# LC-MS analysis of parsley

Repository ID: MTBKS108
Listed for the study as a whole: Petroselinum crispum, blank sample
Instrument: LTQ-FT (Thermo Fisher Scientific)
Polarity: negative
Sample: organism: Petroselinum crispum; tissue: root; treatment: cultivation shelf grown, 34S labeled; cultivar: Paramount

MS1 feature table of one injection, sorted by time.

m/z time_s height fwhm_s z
220.5053 4215 1.5e4 11 -
518.0935 4215 1.5e4 20 -
519.5897 4215 1.4e4 18 2
841.1342 4215 1.4e4 18 -
560.7624 4215 1.4e4 18 -
613.2362 4215 1.4e4 16 -
482.4268 4215 1.3e4 20 -
561.6374 4215 1.3e4 20 -
520.3409 4215 1.2e4 20 -
550.2269 4218 5.3e4 25 -
550.2210 4218 4.1e4 25 1
272.0891 4218 3.6e4 15 -
290.0620 4218 3.2e4 20 -
614.1857 4218 2.6e4 15 -
690.9478 4218 2.4e4 22 -
1111.4576 4218 2.3e4 18 1
254.0784 4218 2.1e4 14 -
482.1038 4218 1.7e4 20 -
1343.9056 4218 1.6e4 18 -
552.4926 4218 1.4e4 22 -
562.5157 4218 1.4e4 20 -
845.0852 4218 1.4e4 20 -
751.7781 4218 1.4e4 18 -
520.7175 4218 1.3e4 18 -
345.4792 4218 1.3e4 14 -
181.0717 4220 2.4e4 74 -
1123.4723 4222 2.1e4 29 1
690.9615 4222 1.7e4 13 -
564.2195 4224 3.2e4 22 -
181.0718 4224 2.3e4 44 -
1154.3999 4226 1.6e4 34 -
1199.5618 4231 1.7e4 16 1
655.2707 4240 1.3e4 22 1
403.2238 4248 1.9e4 18 1
641.2025 4253 3.1e4 23 1
606.2292 4258 1.4e4 20 1
181.0716 4261 1.9e4 50 -
638.2916 4263 2.0e4 18 1
923.3127 4273 7.0e4 18 1
501.1555 4273 2.5e4 15 1
547.1611 4273 2.0e4 15 1
596.2447 4281 6.5e4 33 1
221.0931 4283 2.2e4 10 1
909.3343 4286 7.3e4 28 1
181.0715 4286 1.8e4 58 -
569.3081 4288 1.7e4 20 1
1063.5977 4293 5.1e4 15 1
881.4539 4293 1.3e4 15 1
564.2185 4296 1.3e4 35 1
675.3596 4299 3.4e4 18 1
577.2404 4309 2.1e4 20 1
594.2653 4316 1.7e4 18 1
388.2128 4337 3.5e4 18 1
721.3646 4339 1.9e4 18 1
181.0719 4347 1.5e4 41 -
181.0717 4362 1.4e4 42 -
531.2809 4367 2.7e4 20 1
252.0747 4367 1.4e4 7 -
181.0714 4372 1.8e4 101 -
953.3231 4372 1.7e4 19 1
560.2992 4375 1.5e4 19 1
251.0686 4379 5.1e4 20 -
721.3645 4379 3.1e4 19 1
608.2812 4382 3.8e4 20 1
287.0479 4382 1.7e4 34 -
1127.6527 4382 1.3e4 34 -
687.2075 4384 2.1e4 20 1
1124.1285 4384 1.5e4 34 -
641.2025 4387 3.4e4 17 1
959.6884 4387 1.6e4 31 -
677.0276 4387 1.6e4 34 -
1060.2192 4388 7.7e4 22 1
517.7203 4388 2.4e4 34 -
964.8369 4388 2.4e4 34 -
562.0762 4388 2.2e4 34 -
962.2559 4388 2.2e4 31 -
562.9558 4388 2.0e4 34 -
516.9763 4388 1.9e4 34 -
612.6507 4388 1.8e4 34 -
297.0765 4388 1.8e4 31 1
967.4317 4388 1.7e4 34 -
563.8382 4388 1.5e4 29 -
561.1994 4388 1.4e4 34 -
690.9096 4388 1.3e4 15 -
610.5709 4388 1.3e4 34 -
854.1451 4390 3.2e4 24 1
614.7447 4390 2.1e4 34 -
750.2110 4390 2.0e4 31 -
747.0949 4390 1.9e4 29 -
1120.6263 4390 1.9e4 31 -
748.6498 4390 1.6e4 31 -
614.1440 4390 1.5e4 8 -
1122.3749 4390 1.4e4 31 -
481.1366 4390 1.3e4 34 -
1125.8876 4390 1.3e4 29 -
519.2149 4392 2.5e4 34 1
843.1054 4392 2.4e4 34 -
560.3251 4392 1.3e4 34 -
675.7556 4392 1.3e4 31 -
983.3136 4394 1.5e4 12 1
